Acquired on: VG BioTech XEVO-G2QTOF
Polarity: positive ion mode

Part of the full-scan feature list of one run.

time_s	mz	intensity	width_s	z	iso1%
815	118.941	9.3e2	2	-	-
830	113.966	8.8e2	1	1	10
831	159.966	7.8e2	1	1	12
835	159.968	8.0e2	15	-	-
835	118.942	1.7e3	30	-	-
836	186.956	8.3e2	11	-	-
836	182.985	9.8e2	11	-	-
851	163.940	7.9e2	18	-	-
852	128.951	8.4e2	7	-	-
855	130.966	1.4e3	16	1	8
855	186.957	9.8e2	9	-	-
859	163.940	7.9e2	2	-	-
861	186.956	1.0e3	3	-	-
866	186.956	9.7e2	6	-	-
868	186.954	8.5e2	1	-	-
871	186.956	1.1e3	2	-	-
876	186.957	1.0e3	5	-	-
883	113.963	8.4e2	11	-	-
